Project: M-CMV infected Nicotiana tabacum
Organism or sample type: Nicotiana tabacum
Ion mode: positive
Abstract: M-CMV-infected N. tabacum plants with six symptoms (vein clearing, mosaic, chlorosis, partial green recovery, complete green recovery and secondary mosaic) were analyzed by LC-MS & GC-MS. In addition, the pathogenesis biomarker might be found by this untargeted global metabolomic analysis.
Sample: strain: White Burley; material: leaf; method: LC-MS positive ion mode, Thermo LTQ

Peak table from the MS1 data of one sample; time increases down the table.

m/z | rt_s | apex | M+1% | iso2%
513.3 | 234 | 2.2e4 | 37 | -
618.8 | 234 | 1.6e4 | - | -
829.2 | 234 | 1.6e4 | - | -
620.0 | 235 | 6.8e4 | 37 | -
845.4 | 235 | 5.7e4 | 63 | -
468.0 | 235 | 4.8e4 | 21 | -
501.4 | 235 | 2.8e4 | 47 | -
434.2 | 235 | 2.6e4 | - | -
573.3 | 235 | 1.8e4 | - | -
463.0 | 235 | 1.6e4 | - | -
766.6 | 235 | 5.0e4 | - | -
232.0 | 235 | 2.5e4 | - | -
603.0 | 235 | 2.4e4 | - | -
415.3 | 235 | 2.2e4 | - | -
604.1 | 235 | 2.2e4 | - | -
518.1 | 235 | 2.2e4 | - | -
605.2 | 235 | 1.9e4 | - | -
470.2 | 235 | 1.6e4 | - | -
467.4 | 236 | 2.5e4 | - | -
477.3 | 236 | 2.4e4 | - | -
193.2 | 236 | 2.1e4 | - | -
880.8 | 236 | 1.5e4 | - | -
519.1 | 236 | 5.7e4 | - | -
390.1 | 236 | 5.0e4 | - | -
541.5 | 236 | 2.3e4 | - | -
394.2 | 236 | 2.2e4 | - | -
103.0 | 236 | 2.0e4 | - | -
619.5 | 236 | 1.8e4 | - | -
405.1 | 236 | 1.7e4 | - | -
918.7 | 236 | 1.6e4 | - | -
399.4 | 236 | 1.6e4 | - | -
106.9 | 236 | 1.6e4 | - | -
806.6 | 236 | 1.4e4 | - | -
414.2 | 236 | 3.9e4 | - | -
603.3 | 236 | 3.4e4 | - | -
586.6 | 236 | 2.0e4 | - | -
363.2 | 236 | 2.0e4 | - | -
341.3 | 236 | 2.0e4 | - | -
969.0 | 236 | 1.8e4 | - | -
282.2 | 236 | 1.7e4 | - | -
419.4 | 236 | 1.6e4 | - | -
371.6 | 236 | 1.6e4 | - | -
362.2 | 237 | 3.3e4 | - | -
433.4 | 237 | 2.4e4 | - | -
381.4 | 237 | 2.3e4 | - | -
351.3 | 237 | 2.2e4 | - | -
89.1 | 237 | 2.1e4 | - | -
580.1 | 237 | 1.6e4 | - | -
509.5 | 237 | 1.5e4 | - | -
356.3 | 237 | 4.0e4 | 38 | -
355.3 | 237 | 3.6e4 | - | -
286.5 | 237 | 2.9e4 | - | -
333.2 | 237 | 2.5e4 | - | -
352.2 | 237 | 1.6e4 | - | -
361.4 | 237 | 1.5e4 | - | -
570.3 | 237 | 1.5e4 | - | -
189.1 | 238 | 4.8e4 | - | -
188.1 | 238 | 2.8e4 | - | -
306.1 | 238 | 2.5e4 | - | -
420.3 | 238 | 1.5e4 | - | -
840.1 | 238 | 7.2e4 | - | -
534.2 | 238 | 4.7e4 | - | -
124.0 | 238 | 4.4e4 | - | -
238.1 | 238 | 3.9e4 | - | -
861.5 | 238 | 2.0e4 | 49 | -
855.9 | 238 | 2.0e4 | - | -
311.3 | 238 | 1.7e4 | - | -
437.3 | 238 | 1.5e4 | - | -
219.1 | 239 | 2.3e4 | - | -
795.2 | 239 | 1.7e4 | - | -
303.4 | 239 | 6.9e4 | - | -
218.1 | 239 | 3.7e4 | - | -
326.3 | 239 | 3.4e4 | 29 | -
626.2 | 240 | 7.9e4 | 45 | 20
603.2 | 240 | 6.8e4 | - | -
325.3 | 240 | 6.7e4 | - | -
213.0 | 240 | 2.5e4 | - | -
162.0 | 240 | 2.2e4 | - | -
496.3 | 240 | 2.1e4 | - | -
387.1 | 240 | 1.6e4 | - | -
607.4 | 240 | 1.5e4 | - | -
448.3 | 240 | 1.5e4 | - | -
606.0 | 240 | 1.5e4 | - | -
625.3 | 240 | 8.2e4 | - | -
300.2 | 240 | 6.1e4 | - | -
318.3 | 240 | 5.8e4 | - | -
604.1 | 240 | 4.4e4 | 34 | -
602.5 | 240 | 3.5e4 | - | -
528.1 | 240 | 3.2e4 | - | -
139.1 | 240 | 2.3e4 | - | -
601.6 | 240 | 2.2e4 | - | -
780.0 | 240 | 2.0e4 | - | -
522.4 | 240 | 1.8e4 | - | -
401.3 | 240 | 1.5e4 | - | -
774.3 | 240 | 1.4e4 | - | -
212.1 | 240 | 3.6e4 | - | -
323.2 | 240 | 2.3e4 | - | -
317.2 | 240 | 2.0e4 | - | -
620.8 | 240 | 1.8e4 | - | -
262.2 | 240 | 1.6e4 | - | -
289.2 | 240 | 1.6e4 | - | -
430.8 | 240 | 1.4e4 | - | -
615.1 | 240 | 1.4e4 | - | -
494.3 | 241 | 5.0e4 | 29 | -
174.1 | 241 | 3.0e4 | - | -
822.3 | 241 | 2.8e4 | - | -
294.3 | 241 | 2.5e4 | - | -
290.0 | 241 | 2.3e4 | - | -
511.4 | 241 | 1.7e4 | 32 | -
286.5 | 241 | 2.9e4 | - | -
381.4 | 241 | 2.4e4 | 40 | -
452.2 | 241 | 1.9e4 | - | -
225.2 | 242 | 5.5e4 | - | -
346.2 | 242 | 5.4e4 | - | -
408.2 | 242 | 4.0e4 | - | -
413.4 | 242 | 3.8e4 | - | -
247.2 | 242 | 3.2e4 | - | -
841.1 | 242 | 2.9e4 | - | -
226.3 | 242 | 2.6e4 | - | -
853.7 | 242 | 1.5e4 | - | -
334.3 | 242 | 1.4e4 | - | -
287.1 | 242 | 5.6e4 | - | -
308.2 | 242 | 4.6e4 | - | -
313.3 | 242 | 2.1e4 | - | -
468.5 | 242 | 1.5e4 | - | -
179.2 | 242 | 2.3e4 | - | -
246.1 | 243 | 4.0e4 | - | -
473.5 | 243 | 2.6e4 | - | -
251.3 | 243 | 2.2e4 | - | -
512.2 | 243 | 1.9e4 | - | -
933.3 | 243 | 1.9e4 | - | -
100.0 | 243 | 1.6e4 | - | -
590.1 | 243 | 1.5e4 | - | -
328.3 | 243 | 1.5e4 | - | -
458.6 | 243 | 7.1e4 | - | -
523.4 | 243 | 3.6e4 | - | -
524.4 | 243 | 2.6e4 | - | -
292.3 | 243 | 2.3e4 | - | -
497.3 | 243 | 2.1e4 | - | -
561.3 | 243 | 1.9e4 | - | -
879.5 | 243 | 1.7e4 | 66 | -
158.2 | 243 | 1.6e4 | - | -
245.4 | 243 | 1.5e4 | - | -
340.4 | 243 | 1.5e4 | - | -
838.4 | 244 | 3.2e4 | - | -
368.2 | 244 | 2.9e4 | - | -
395.4 | 244 | 2.7e4 | - | -
548.4 | 244 | 2.4e4 | - | -
373.4 | 244 | 2.0e4 | - | -
562.3 | 244 | 1.7e4 | - | -
549.3 | 244 | 1.6e4 | - | -
820.5 | 244 | 2.1e4 | - | -
553.3 | 244 | 1.7e4 | - | -
805.4 | 244 | 1.6e4 | - | -
539.4 | 245 | 4.2e4 | 44 | -
192.1 | 245 | 3.5e4 | - | -
101.0 | 245 | 2.4e4 | - | -
175.1 | 245 | 2.3e4 | - | -
333.3 | 245 | 1.8e4 | - | -
441.3 | 245 | 1.7e4 | - | -
308.1 | 245 | 5.7e4 | - | -
397.3 | 245 | 3.9e4 | 36 | -
242.1 | 245 | 1.8e4 | - | -
440.5 | 245 | 1.7e4 | - | -
853.3 | 245 | 1.6e4 | - | -
487.5 | 245 | 1.4e4 | - | -
295.4 | 246 | 3.4e4 | - | -
406.3 | 246 | 2.7e4 | - | -
855.3 | 246 | 2.2e4 | - | -
129.1 | 246 | 2.2e4 | - | -
981.4 | 246 | 2.0e4 | 59 | -
411.4 | 246 | 1.9e4 | - | -
494.3 | 246 | 1.7e4 | - | -
365.4 | 246 | 1.7e4 | - | -
791.6 | 246 | 1.6e4 | - | -
679.6 | 246 | 1.5e4 | - | -
375.3 | 246 | 1.5e4 | - | -
404.4 | 246 | 4.0e4 | - | -
235.2 | 246 | 2.1e4 | - | -
687.1 | 246 | 1.7e4 | - | -
486.3 | 246 | 1.9e4 | 43 | -
595.8 | 246 | 1.5e4 | - | -
837.3 | 247 | 4.1e4 | - | -
875.5 | 247 | 1.4e4 | - | -
536.1 | 247 | 6.0e4 | 36 | -
244.1 | 247 | 5.1e4 | 20 | -
457.4 | 247 | 4.6e4 | - | -
820.7 | 247 | 4.1e4 | - | -
836.9 | 247 | 3.6e4 | - | -
268.1 | 247 | 3.2e4 | - | -
829.8 | 247 | 3.0e4 | 36 | -
269.2 | 247 | 2.8e4 | - | -
249.2 | 247 | 2.3e4 | - | -
538.3 | 247 | 2.0e4 | - | -
222.1 | 247 | 2.0e4 | - | -
716.4 | 248 | 2.6e4 | - | -
419.4 | 248 | 2.3e4 | - | -
298.2 | 248 | 2.2e4 | - | -
439.4 | 248 | 2.1e4 | - | -
452.2 | 248 | 2.0e4 | - | -
